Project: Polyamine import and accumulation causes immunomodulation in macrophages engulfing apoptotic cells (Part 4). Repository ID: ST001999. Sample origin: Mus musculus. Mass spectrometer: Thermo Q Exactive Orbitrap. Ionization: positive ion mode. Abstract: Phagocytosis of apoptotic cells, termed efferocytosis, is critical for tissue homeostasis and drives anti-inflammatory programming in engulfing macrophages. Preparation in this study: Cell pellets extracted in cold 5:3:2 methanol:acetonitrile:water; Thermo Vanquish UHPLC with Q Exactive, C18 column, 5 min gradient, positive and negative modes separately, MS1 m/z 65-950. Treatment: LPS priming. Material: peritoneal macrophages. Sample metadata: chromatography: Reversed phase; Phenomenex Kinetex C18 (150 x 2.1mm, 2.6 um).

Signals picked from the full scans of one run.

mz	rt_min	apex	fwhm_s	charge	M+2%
85.051	0.86	6.7e4	29	-	-
117.955	0.86	6.1e4	12	-	-
180.958	0.86	6.0e4	10	-	-
140.988	0.86	5.4e4	7	-	-
268.103	0.87	2.6e5	2	-	-
113.060	0.87	2.1e5	67	-	-
182.081	0.87	7.7e4	5	-	-
136.035	0.87	7.5e4	9	-	-
173.956	0.87	5.8e4	12	-	-
109.065	0.87	5.7e4	14	-	-
154.097	0.87	4.3e4	6	-	-
175.108	0.87	3.6e4	4	-	-
128.951	0.87	7.2e5	19	-	-
144.065	0.87	4.0e5	70	-	-
155.081	0.87	8.1e4	63	-	-
135.965	0.87	7.1e4	13	-	-
162.993	0.87	6.0e4	10	-	-
208.004	0.87	5.6e4	22	-	-
115.039	0.87	5.0e4	4	-	-
110.522	0.88	3.4e5	4	-	-
190.987	0.88	2.4e5	12	-	-
116.972	0.88	5.2e4	2	-	-
169.013	0.88	5.0e4	10	-	-
142.967	0.88	4.4e4	9	-	-
173.980	0.88	7.3e4	7	-	-
153.127	0.88	4.8e4	18	-	-
271.226	0.89	4.8e4	4	-	-
99.014	0.89	2.6e5	4	-	-
112.520	0.89	4.0e4	2	-	-
197.117	0.90	4.8e4	5	-	-
141.102	0.92	4.5e4	3	-	-
154.086	0.92	4.3e4	5	-	-
227.164	0.92	3.8e4	3	-	-
158.081	0.92	1.1e6	64	-	-
169.977	0.92	6.8e5	23	-	-
110.522	0.92	4.3e5	3	-	-
149.940	0.92	3.4e5	14	-	-
131.930	0.92	2.4e5	19	-	-
168.013	0.92	2.4e5	13	-	-
130.509	0.92	1.1e5	19	-	-
151.937	0.92	1.0e5	16	-	-
126.990	0.92	8.3e4	5	-	-
191.971	0.92	7.1e4	52	-	-
119.001	0.92	7.1e4	25	-	-
171.959	0.92	7.0e4	27	-	-
167.982	0.92	5.4e4	12	-	-
210.932	0.92	5.2e4	18	-	-
209.987	0.92	5.1e4	4	-	-
141.055	0.92	5.0e4	13	-	-
190.967	0.92	4.9e4	12	-	-
156.065	0.92	4.2e4	14	-	-
69.071	0.92	4.2e4	9	-	-
245.945	0.92	4.2e4	1	-	-
191.956	0.92	4.0e4	3	-	-
90.529	0.92	3.9e4	2	-	-
172.097	0.93	2.7e5	71	-	-
146.961	0.93	2.2e5	16	-	-
152.995	0.93	2.1e5	23	-	-
111.985	0.93	1.5e5	17	-	-
238.927	0.93	1.5e5	16	-	-
196.008	0.93	1.3e5	13	-	-
170.961	0.93	1.1e5	20	-	-
228.978	0.93	9.5e4	16	-	-
176.952	0.93	9.2e4	23	-	-
133.927	0.93	8.2e4	19	-	-
138.495	0.93	6.2e4	17	-	-
95.044	0.93	5.6e4	2	-	-
116.972	0.93	5.5e4	10	-	-
195.138	0.93	5.3e4	47	-	-
145.000	0.93	5.0e4	5	-	-
113.096	0.93	4.4e4	6	-	-
166.943	0.93	4.3e4	2	-	-
159.065	0.93	3.8e4	5	-	-
190.979	0.93	8.9e4	26	-	-
129.055	0.93	4.9e4	7	-	-
201.972	0.93	4.0e4	2	-	-
85.060	0.95	5.1e4	5	-	-
159.076	0.95	3.5e4	2	-	-
83.536	0.96	3.2e4	3	-	-
87.005	0.96	7.6e4	16	-	-
108.537	0.96	5.1e4	4	-	-
91.505	0.96	3.9e4	4	-	-
129.979	0.97	1.2e5	45	-	-
139.963	0.97	8.7e4	16	-	-
114.972	0.97	8.0e4	16	-	-
142.962	0.97	4.0e4	6	-	-
131.974	0.97	1.2e6	19	-	-
81.521	0.97	9.7e5	10	-	-
180.990	0.97	2.1e5	22	-	-
189.959	0.97	1.2e5	21	-	-
112.062	0.97	4.1e4	2	-	-
71.061	0.98	5.0e4	7	-	-
86.025	0.99	4.4e4	4	-	-
97.515	0.99	3.6e5	17	1	-
157.122	0.99	7.3e4	60	-	-
130.098	0.99	4.3e4	5	-	-
129.053	0.99	4.2e4	8	-	-
141.959	1.00	1.5e6	20	-	-
159.969	1.00	1.0e6	19	-	-
99.014	1.00	3.5e5	11	-	-
155.993	1.00	2.3e5	17	-	-
111.969	1.00	2.1e5	19	-	-
100.012	1.00	1.8e5	20	-	-
138.995	1.00	8.2e4	23	-	-
72.938	1.00	6.0e4	16	-	-
79.520	1.00	5.9e4	4	-	-
115.039	1.00	5.5e4	7	-	-
154.997	1.00	5.1e4	12	-	-
193.989	1.00	5.0e4	8	-	-
96.961	1.00	4.8e4	7	-	-
85.060	1.00	4.8e4	5	-	-
239.935	1.00	4.1e4	3	-	-
203.052	1.00	3.9e4	3	-	-
110.522	1.00	4.7e5	11	-	-
102.971	1.00	1.6e5	48	-	-
200.995	1.00	6.5e4	19	-	-
141.102	1.00	3.6e4	4	-	-
192.980	1.01	5.3e4	14	-	-
104.524	1.01	4.1e4	4	-	-
170.985	1.01	1.1e5	18	-	-
144.138	1.01	4.7e4	16	-	-
159.065	1.01	3.8e4	4	-	-
176.927	1.01	3.6e4	3	-	-
97.969	1.01	3.4e4	3	-	-
89.507	1.02	5.4e5	23	-	-
153.998	1.02	3.1e5	12	-	-
185.983	1.02	1.3e5	20	-	-
171.005	1.02	9.8e4	56	-	-
110.519	1.02	8.1e4	12	-	-
126.990	1.02	8.0e4	5	-	-
104.046	1.02	5.0e4	6	-	-
196.154	1.02	4.1e4	6	-	-
188.000	1.02	3.8e4	3	-	-
68.994	1.03	7.3e4	17	-	-
224.011	1.03	6.3e4	13	-	-
143.959	1.03	6.0e4	20	-	-
98.516	1.03	4.3e4	2	-	-
110.024	1.03	4.3e4	4	-	-
128.046	1.03	3.5e4	2	-	-
77.999	1.03	1.4e5	19	-	-
114.967	1.03	7.0e4	22	-	-
209.153	1.03	5.1e4	44	-	-
212.012	1.03	4.0e4	2	-	-
159.102	1.03	3.8e4	3	-	-
110.016	1.04	4.3e4	13	-	-
271.226	1.04	3.9e4	3	-	-
139.098	1.04	3.3e4	2	-	-
173.117	1.04	4.1e4	6	-	-
136.087	1.04	3.9e4	3	-	-
391.283	1.05	1.0e5	61	-	-
116.962	1.05	5.3e4	14	-	-
112.520	1.05	4.5e4	8	-	-
96.961	1.05	4.4e4	5	-	-
81.521	1.06	1.3e6	6	-	-
109.023	1.06	4.1e5	23	-	-
115.017	1.06	1.3e5	18	-	-
180.063	1.06	9.3e4	32	-	-
560.078	1.06	9.2e4	11	-	-
232.980	1.06	6.8e4	7	-	-
232.997	1.06	4.8e4	2	-	-
152.002	1.06	4.5e4	3	-	-
149.953	1.06	4.5e4	4	-	-
111.519	1.07	2.7e5	19	-	-
130.966	1.07	1.9e5	48	-	-
130.008	1.07	1.4e5	43	-	-
156.138	1.07	5.6e4	12	-	-
186.112	1.07	5.6e4	4	-	-
155.070	1.07	7.5e4	61	-	-
196.016	1.07	6.8e4	23	-	-
181.992	1.07	6.2e4	13	-	-
104.054	1.07	3.9e4	9	-	-
159.149	1.08	4.6e4	2	-	-
129.054	1.08	4.4e4	5	-	-
135.970	1.09	4.8e4	8	-	-
148.977	1.10	2.9e5	47	-	-
116.053	1.10	4.5e4	7	-	-
193.989	1.10	3.4e4	2	-	-
99.014	1.11	2.1e5	1	-	-
81.521	1.11	1.2e6	1	-	-
87.045	1.11	1.1e5	49	-	-
137.987	1.11	1.1e5	28	-	-
74.099	1.11	6.2e4	4	-	-
82.066	1.11	5.4e4	48	-	-
137.082	1.11	5.2e4	8	-	-
201.018	1.11	4.9e4	16	-	-
123.092	1.11	4.7e4	14	-	-
154.086	1.11	4.4e4	20	-	-
271.226	1.11	4.2e4	2	-	-
104.031	1.12	2.7e5	46	-	-
379.990	1.12	5.0e4	16	-	-
190.993	1.12	8.7e4	11	-	-
156.966	1.13	1.2e5	47	-	-
141.978	1.13	9.2e4	11	-	-
140.082	1.13	9.1e4	53	-	-
103.087	1.13	9.0e4	49	-	-
127.544	1.13	6.8e4	16	-	-
238.145	1.13	5.7e4	14	-	-
129.055	1.13	4.8e4	3	-	-
112.029	1.13	4.6e4	12	-	-
184.961	1.13	4.0e4	10	-	-
85.077	1.14	9.1e5	43	-	-
139.982	1.14	5.6e5	12	-	-
171.993	1.14	5.5e5	47	-	-
176.972	1.14	4.6e5	46	-	-
158.003	1.14	2.9e5	42	-	-
87.092	1.14	2.6e5	47	-	-
123.041	1.14	1.9e5	52	-	-
443.985	1.14	1.9e5	21	-	-
154.967	1.14	1.5e5	54	-	-
103.032	1.14	8.9e4	40	-	-
110.519	1.14	5.6e4	5	-	-
104.046	1.14	5.2e4	25	-	-
201.972	1.14	4.2e4	8	-	-
142.097	1.14	3.6e4	6	-	-
81.521	1.14	1.3e6	2	-	-
186.956	1.14	6.9e5	46	-	-
145.035	1.14	4.2e5	44	-	-
107.031	1.14	3.5e5	39	-	-
177.007	1.14	3.2e5	45	-	-
99.014	1.14	1.9e5	9	-	-
116.524	1.14	6.3e4	21	-	-
167.977	1.14	6.1e4	12	-	-
196.039	1.14	6.0e4	46	-	-
90.977	1.14	5.4e4	21	-	-
196.993	1.14	5.1e4	13	-	-
128.118	1.14	5.0e4	12	-	-
69.071	1.14	4.8e4	35	-	-
100.014	1.14	3.9e4	5	-	-
128.046	1.14	3.5e4	4	-	-
102.536	1.15	1.0e6	45	-	-
94.046	1.15	4.6e5	47	-	-
151.035	1.15	2.0e5	52	-	-
185.023	1.15	1.8e5	48	-	-
124.051	1.15	1.5e5	72	-	-
173.030	1.15	1.4e5	45	-	-
218.033	1.15	9.5e4	34	-	-
465.967	1.15	8.8e4	11	-	-
193.973	1.15	7.4e4	43	-	-
132.004	1.15	6.4e4	43	-	-
91.505	1.15	6.2e4	11	-	-
215.983	1.15	6.1e4	22	-	-
131.534	1.15	6.1e4	24	-	-
138.986	1.15	5.8e4	9	-	-
140.982	1.15	5.4e4	8	-	-
180.044	1.15	5.1e4	9	-	-
111.067	1.15	4.7e4	18	-	-
199.029	1.15	4.5e4	5	-	-
139.098	1.15	4.1e4	5	-	-
137.060	1.15	7.2e4	62	-	-
118.032	1.15	4.9e4	9	-	-
149.956	1.15	4.0e4	3	-	-
82.023	1.16	8.4e4	53	-	-
81.521	1.18	1.2e6	4	-	-
129.054	1.18	4.0e4	1	-	-
403.967	1.18	1.1e5	19	-	-
382.988	1.18	8.4e4	25	-	-
145.000	1.18	6.9e4	42	-	-
116.053	1.18	4.4e4	5	-	-
71.061	1.18	4.3e4	10	-	-
253.010	1.18	4.3e4	6	-	-
213.112	1.18	3.7e4	3	-	-
130.123	1.18	3.6e4	4	-	-
143.040	1.19	2.3e5	39	-	-
383.982	1.19	2.1e5	24	-	-
155.013	1.19	1.2e5	47	-	-
114.026	1.19	4.7e4	6	-	-
159.149	1.19	4.4e4	3	-	-
271.226	1.19	4.4e4	4	-	-
381.985	1.20	6.6e5	25	-	-
365.995	1.20	5.2e4	14	-	-
200.991	1.20	4.5e4	13	-	-
128.118	1.20	4.4e4	2	-	-
74.099	1.20	4.5e4	3	-	-
123.049	1.21	6.5e4	39	-	-
197.117	1.21	5.2e4	19	-	-
83.536	1.21	4.5e4	3	-	-
211.131	1.22	3.6e4	6	-	-
91.028	1.22	5.4e5	45	-	-
100.040	1.22	2.1e5	77	-	-
389.972	1.22	1.1e5	16	-	-
112.520	1.22	5.6e4	7	-	-
367.990	1.24	6.1e5	26	1	-
344.013	1.24	5.0e5	25	-	-
100.033	1.24	3.4e5	41	-	-
348.013	1.24	1.5e5	24	-	-
145.061	1.24	1.1e5	63	-	-
104.035	1.24	8.9e4	62	-	-
102.038	1.24	6.8e4	4	-	-
346.031	1.24	5.1e4	7	-	-
139.098	1.24	4.6e4	7	-	-
191.001	1.24	4.4e4	3	-	-
209.194	1.24	4.2e4	6	-	-
227.164	1.24	3.6e4	2	-	-
159.065	1.24	3.4e4	7	-	-
139.049	1.24	3.7e4	3	-	-
152.947	1.24	3.6e4	4	-	-
215.983	1.25	4.8e4	6	-	-
118.123	1.25	4.1e4	9	-	-
303.920	1.25	4.1e4	3	-	-
90.056	1.26	8.7e5	62	-	-
131.082	1.26	2.6e5	51	-	-
129.066	1.26	1.5e5	61	-	-
141.054	1.26	4.6e4	17	-	-
81.521	1.26	1.1e6	4	-	-
100.087	1.26	4.7e4	4	-	-
173.117	1.26	3.9e4	10	-	-
173.081	1.26	3.6e4	3	-	-
342.014	1.27	1.8e5	24	-	-
128.046	1.27	5.2e4	5	-	-
71.061	1.27	5.2e4	28	-	-
131.070	1.27	3.8e4	4	-	-
111.541	1.28	2.5e5	33	-	-
488.998	1.28	1.3e5	21	-	-
102.037	1.28	6.4e4	3	-	-
79.520	1.28	6.1e4	26	-	-
434.990	1.28	4.7e4	14	-	-
147.990	1.28	4.5e4	16	-	-
691.010	1.28	4.1e4	4	-	-
104.054	1.28	3.7e4	3	-	-
88.525	1.29	4.9e4	12	-	-
346.031	1.29	4.5e4	3	-	-
180.044	1.30	4.0e4	3	-	-
85.051	1.30	3.8e4	2	-	-
166.026	1.31	2.0e5	16	-	-
363.035	1.32	2.4e5	22	-	-
150.014	1.32	1.6e5	49	-	-
293.080	1.32	1.2e5	25	-	-
196.993	1.32	5.3e4	6	-	-
116.002	1.32	4.7e5	46	-	-
349.017	1.32	3.2e5	21	-	-
95.524	1.32	1.4e5	46	-	-
148.018	1.32	1.1e5	42	-	-
114.066	1.32	9.4e4	55	-	-
345.016	1.32	5.5e4	22	-	-
130.097	1.32	4.7e4	14	-	-
94.006	1.32	4.2e4	5	-	-
186.018	1.32	4.0e4	3	-	-
81.521	1.33	1.2e6	5	-	-
102.533	1.33	1.7e5	41	-	-
293.083	1.33	1.1e5	15	-	-
104.524	1.33	5.4e4	20	-	-
224.988	1.33	4.4e4	3	-	-
137.071	1.33	4.3e4	11	-	-
213.112	1.33	3.8e4	5	-	-
352.045	1.33	3.6e4	7	-	-
175.031	1.34	2.6e5	17	-	-
302.019	1.34	2.2e5	24	-	-
157.086	1.34	1.1e5	67	-	-
113.036	1.34	5.9e4	4	-	-
153.055	1.34	5.8e4	57	-	-
388.046	1.34	5.8e4	29	-	-
113.096	1.34	5.8e4	42	-	-
317.055	1.34	5.5e4	15	-	-
156.065	1.34	4.5e4	19	-	-
324.001	1.34	4.3e4	6	-	-
137.082	1.34	4.3e4	8	-	-
91.505	1.34	4.1e4	3	-	-
88.040	1.34	4.1e5	65	-	-
316.083	1.34	3.8e5	14	-	-
82.538	1.34	3.0e5	45	-	-
235.092	1.34	2.6e5	25	-	-
115.050	1.34	1.7e5	54	-	-
93.055	1.34	1.5e5	48	-	-
351.012	1.34	1.3e5	20	-	-
638.099	1.34	1.3e5	12	-	-
89.035	1.34	9.4e4	50	-	-
107.529	1.34	9.4e4	40	-	-
470.987	1.34	7.7e4	21	-	-
140.071	1.34	7.1e4	35	-	-
336.017	1.34	6.9e4	28	-	-
108.537	1.34	5.9e4	20	-	-
100.030	1.34	5.7e4	9	-	-
94.546	1.34	5.6e4	24	-	-
129.055	1.34	5.6e4	17	-	-
355.042	1.34	5.0e4	17	-	-
126.077	1.34	4.3e4	5	-	-
160.116	1.34	4.0e4	3	-	-
112.520	1.35	6.2e4	8	-	-
114.026	1.35	5.0e4	7	-	-
79.019	1.35	1.2e6	45	-	-
88.024	1.35	1.1e6	44	-	-
99.056	1.35	1.0e6	57	-	-
337.014	1.35	5.5e5	29	-	-
99.045	1.35	2.2e5	60	-	-
100.025	1.35	4.6e4	4	-	-
158.972	1.35	4.5e4	16	-	-
104.529	1.36	1.5e5	28	-	-
112.040	1.36	1.5e5	56	-	-
174.012	1.36	1.1e5	15	-	-
87.005	1.36	4.7e4	2	-	-
86.024	1.36	4.5e4	12	-	-
110.522	1.36	2.6e5	12	-	-
355.024	1.36	2.1e5	28	-	-
120.024	1.36	1.6e5	44	-	-
101.528	1.36	1.4e5	26	-	-
369.024	1.36	8.8e4	27	-	-
95.044	1.36	7.5e4	42	-	-
317.084	1.36	6.8e4	16	-	-
191.001	1.36	5.7e4	12	-	-
109.516	1.36	5.6e4	11	-	-
